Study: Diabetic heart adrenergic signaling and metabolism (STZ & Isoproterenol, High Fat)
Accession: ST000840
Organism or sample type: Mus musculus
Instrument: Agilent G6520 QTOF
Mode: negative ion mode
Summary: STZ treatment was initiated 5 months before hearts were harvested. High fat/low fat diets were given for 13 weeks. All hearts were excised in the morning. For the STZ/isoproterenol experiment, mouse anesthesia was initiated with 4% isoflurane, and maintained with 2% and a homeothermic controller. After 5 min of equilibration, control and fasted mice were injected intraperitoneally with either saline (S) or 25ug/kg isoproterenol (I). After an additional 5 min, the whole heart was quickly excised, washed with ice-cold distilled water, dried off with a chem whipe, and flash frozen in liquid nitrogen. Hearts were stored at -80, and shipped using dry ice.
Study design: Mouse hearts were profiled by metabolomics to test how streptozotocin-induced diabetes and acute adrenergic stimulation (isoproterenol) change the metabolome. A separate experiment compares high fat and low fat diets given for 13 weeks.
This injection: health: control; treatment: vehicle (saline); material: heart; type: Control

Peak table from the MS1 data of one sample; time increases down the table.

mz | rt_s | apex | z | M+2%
727.523 | 2061 | 9.3e2 | 1 | -
289.048 | 2062 | 1.0e3 | - | -
327.223 | 2062 | 9.0e2 | - | -
871.581 | 2065 | 1.2e3 | - | -
806.559 | 2065 | 1.0e3 | - | -
788.513 | 2065 | 8.8e2 | - | -
672.560 | 2066 | 9.1e2 | - | -
808.542 | 2066 | 8.5e2 | 1 | -
325.019 | 2068 | 1.0e3 | - | -
232.990 | 2070 | 1.2e3 | - | -
897.583 | 2070 | 1.1e3 | - | -
873.576 | 2071 | 1.2e3 | - | -
866.551 | 2071 | 9.2e2 | - | -
282.241 | 2071 | 8.8e2 | - | -
772.509 | 2072 | 9.5e2 | - | -
284.257 | 2072 | 8.6e2 | - | -
256.225 | 2073 | 1.3e3 | - | -
840.542 | 2073 | 9.3e2 | - | -
247.034 | 2074 | 1.5e3 | - | -
845.613 | 2075 | 1.3e3 | - | -
864.551 | 2075 | 9.6e2 | - | -
701.476 | 2075 | 8.5e2 | - | -
247.038 | 2081 | 1.6e3 | - | -
391.273 | 2081 | 1.1e3 | - | -
700.529 | 2084 | 1.1e3 | - | -
849.476 | 2085 | 1.3e3 | - | -
848.501 | 2087 | 2.2e3 | - | -
672.545 | 2089 | 9.1e2 | - | -
671.563 | 2092 | 1.2e3 | - | -
331.255 | 2092 | 1.1e3 | - | -
850.486 | 2096 | 1.2e3 | - | -
